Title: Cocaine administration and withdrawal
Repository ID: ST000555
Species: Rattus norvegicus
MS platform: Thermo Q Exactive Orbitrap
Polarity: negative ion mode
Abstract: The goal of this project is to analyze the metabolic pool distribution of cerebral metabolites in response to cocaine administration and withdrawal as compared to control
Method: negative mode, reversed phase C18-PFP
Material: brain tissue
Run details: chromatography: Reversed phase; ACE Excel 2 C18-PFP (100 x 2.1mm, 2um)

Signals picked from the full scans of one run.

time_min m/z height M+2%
6.09 158.1 7.8e3 -
6.09 431.4 6.8e3 -
6.09 682.6 5.8e3 -
6.10 845.6 1.6e4 -
6.10 674.8 1.4e4 -
6.10 758.5 9.6e3 -
6.10 801.7 8.6e3 -
6.10 527.5 8.3e3 -
6.10 994.6 7.4e3 -
6.10 694.5 7.3e3 -
6.10 461.5 7.3e3 -
6.10 775.6 6.4e3 -
6.10 594.7 6.3e3 -
6.10 711.6 6.2e3 -
6.11 898.2 2.0e4 -
6.11 880.6 1.9e4 -
6.11 943.9 1.7e4 -
6.11 267.3 1.6e4 -
6.11 351.3 1.6e4 -
6.11 891.1 1.4e4 -
6.11 951.2 1.3e4 -
6.11 762.7 9.7e3 -
6.11 692.6 9.2e3 -
6.11 815.6 8.4e3 -
6.11 666.5 8.3e3 -
6.11 700.3 7.2e3 -
6.11 670.6 7.0e3 -
6.11 866.7 6.9e3 -
6.11 798.3 6.9e3 -
6.11 709.4 6.0e3 -
6.11 716.5 5.9e3 -
6.11 296.3 5.7e3 -
6.11 505.1 5.7e3 -
6.11 817.9 5.6e3 -
6.11 846.7 2.5e4 -
6.11 945.9 1.8e4 -
6.11 913.3 1.7e4 -
6.11 812.7 1.7e4 -
6.11 949.5 1.7e4 -
6.11 632.0 1.7e4 -
6.11 932.0 1.4e4 -
6.11 929.1 1.3e4 -
6.11 905.8 1.3e4 -
6.11 974.9 1.1e4 -
6.11 638.8 1.0e4 -
6.11 991.7 7.0e3 -
6.11 225.3 6.9e3 -
6.11 740.9 6.7e3 -
6.11 771.2 6.1e3 -
6.12 872.5 3.5e4 -
6.12 911.3 2.1e4 -
6.12 621.7 1.7e4 -
6.12 731.6 1.3e4 -
6.12 981.3 1.3e4 -
6.12 838.5 1.1e4 -
6.12 823.7 1.1e4 -
6.12 995.5 1.0e4 -
6.12 688.7 9.9e3 -
6.12 705.3 8.4e3 -
6.12 746.7 7.2e3 -
6.12 416.1 6.8e3 -
6.12 756.6 6.2e3 -
6.12 388.8 5.7e3 -
6.13 979.3 4.1e4 -
6.13 947.2 2.4e4 -
6.13 883.6 1.8e4 -
6.13 730.5 1.5e4 -
6.13 581.5 1.2e4 -
6.13 954.1 1.2e4 -
6.13 419.4 8.8e3 -
6.13 617.5 8.7e3 -
6.13 734.8 6.5e3 -
6.13 907.6 6.1e3 -
6.14 793.0 1.6e4 -
6.14 993.9 1.4e4 -
6.14 229.0 1.3e4 -
6.14 881.6 1.2e4 -
6.14 250.6 8.6e3 -
6.14 397.3 6.9e3 -
6.14 697.5 6.0e3 -
6.14 391.3 5.7e3 -
6.15 297.3 2.9e4 -
6.15 977.9 2.7e4 -
6.15 988.3 2.7e4 -
6.15 946.8 2.0e4 -
6.15 970.5 1.5e4 -
6.15 937.7 1.4e4 -
6.15 870.5 1.3e4 -
6.15 373.4 8.7e3 -
6.15 685.4 8.5e3 -
6.15 792.7 7.5e3 -
6.15 744.6 6.5e3 -
6.15 787.4 6.2e3 -
6.15 978.5 3.4e4 -
6.15 910.0 1.8e4 -
6.15 973.7 1.2e4 -
6.15 962.2 1.1e4 -
6.15 963.9 1.0e4 -
6.15 719.6 9.9e3 -
6.15 362.4 9.1e3 -
